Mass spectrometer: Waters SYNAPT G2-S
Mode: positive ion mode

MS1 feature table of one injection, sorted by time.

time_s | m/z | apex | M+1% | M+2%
14 | 144.034 | 4.2e2 | - | -
17 | 214.915 | 3.9e2 | - | -
22 | 195.912 | 4.6e2 | - | -
27 | 189.047 | 7.0e3 | - | -
28 | 186.958 | 5.7e3 | - | -
28 | 143.041 | 5.5e3 | - | -
28 | 156.965 | 4.1e3 | - | -
28 | 240.952 | 2.4e3 | - | -
28 | 102.020 | 1.9e3 | - | -
28 | 202.934 | 1.1e3 | - | -
29 | 291.155 | 3.6e3 | - | -
29 | 273.145 | 3.4e3 | - | -
30 | 347.121 | 6.9e3 | - | -
30 | 189.159 | 4.4e3 | - | -
32 | 112.052 | 2.2e3 | - | -
32 | 395.094 | 1.6e3 | - | -
33 | 160.097 | 3.6e3 | - | -
33 | 399.143 | 3.5e3 | - | -
33 | 689.209 | 3.4e3 | - | -
33 | 250.093 | 3.0e3 | - | -
33 | 114.091 | 1.5e3 | - | -
33 | 157.061 | 1.2e3 | - | -
34 | 527.156 | 8.6e3 | 22 | -
34 | 110.071 | 6.3e3 | - | -
34 | 152.082 | 5.0e3 | - | -
34 | 102.055 | 4.0e3 | - | -
34 | 129.102 | 3.3e3 | - | -
34 | 125.071 | 3.1e3 | - | -
34 | 259.139 | 2.9e3 | - | -
34 | 277.090 | 2.7e3 | - | -
34 | 172.108 | 2.1e3 | - | -
34 | 289.150 | 1.9e3 | - | -
34 | 293.063 | 1.8e3 | - | -
34 | 147.112 | 1.6e3 | - | -
34 | 134.081 | 6.1e2 | - | -
34 | 260.124 | 4.7e2 | - | -
35 | 187.108 | 8.0e3 | - | -
35 | 287.139 | 4.6e3 | - | -
35 | 245.113 | 4.2e3 | - | -
35 | 291.155 | 3.7e3 | - | -
35 | 132.066 | 3.6e3 | - | -
35 | 162.022 | 3.6e3 | - | -
35 | 156.076 | 3.2e3 | - | -
35 | 186.076 | 3.1e3 | - | -
35 | 260.112 | 3.0e3 | - | -
35 | 351.175 | 2.6e3 | - | -
35 | 204.032 | 2.6e3 | - | -
35 | 239.139 | 2.3e3 | - | -
35 | 260.087 | 2.3e3 | - | -
35 | 265.084 | 2.2e3 | - | -
35 | 112.076 | 2.1e3 | - | -
35 | 255.133 | 2.0e3 | - | -
35 | 176.128 | 2.0e3 | - | -
35 | 305.134 | 1.5e3 | - | -
35 | 867.235 | 1.3e3 | - | -
35 | 241.118 | 1.2e3 | - | -
35 | 109.076 | 9.5e2 | - | -
35 | 272.172 | 9.4e2 | - | -
35 | 233.113 | 4.5e2 | - | -
37 | 124.087 | 8.3e3 | - | -
37 | 110.060 | 8.3e3 | - | -
37 | 231.170 | 7.9e3 | 12 | -
37 | 166.097 | 6.2e3 | - | -
37 | 268.946 | 5.8e3 | - | -
37 | 250.038 | 5.0e3 | - | -
37 | 313.052 | 4.6e3 | - | -
37 | 298.092 | 4.6e3 | - | -
37 | 252.972 | 4.5e3 | - | -
37 | 168.065 | 4.1e3 | - | -
37 | 183.112 | 3.2e3 | - | -
37 | 194.092 | 3.2e3 | - | -
37 | 236.998 | 1.4e3 | - | -
37 | 216.098 | 1.2e3 | - | -
37 | 192.032 | 9.6e2 | - | -
37 | 158.027 | 7.5e2 | - | -
37 | 112.021 | 5.6e2 | - | -
38 | 407.030 | 6.8e3 | 26 | -
38 | 101.060 | 5.6e3 | - | -
38 | 423.012 | 5.5e3 | - | -
38 | 133.060 | 5.0e3 | - | -
38 | 130.123 | 3.7e3 | - | -
38 | 115.050 | 2.2e3 | - | -
38 | 129.066 | 2.1e3 | - | -
38 | 426.064 | 1.4e3 | - | -
38 | 203.104 | 6.6e2 | - | -
39 | 121.039 | 7.7e3 | - | -
39 | 302.087 | 7.3e3 | - | -
39 | 171.076 | 6.8e3 | - | -
39 | 126.055 | 6.0e3 | - | -
39 | 128.082 | 5.8e3 | - | -
39 | 341.046 | 5.3e3 | - | -
39 | 165.102 | 4.5e3 | - | -
39 | 258.097 | 4.2e3 | - | -
39 | 409.020 | 4.0e3 | - | -
39 | 253.079 | 3.8e3 | - | -
39 | 195.076 | 3.2e3 | - | -
39 | 256.093 | 3.0e3 | - | -
39 | 276.108 | 2.4e3 | - | -
39 | 160.060 | 2.3e3 | - | -
39 | 111.055 | 1.4e3 | - | -
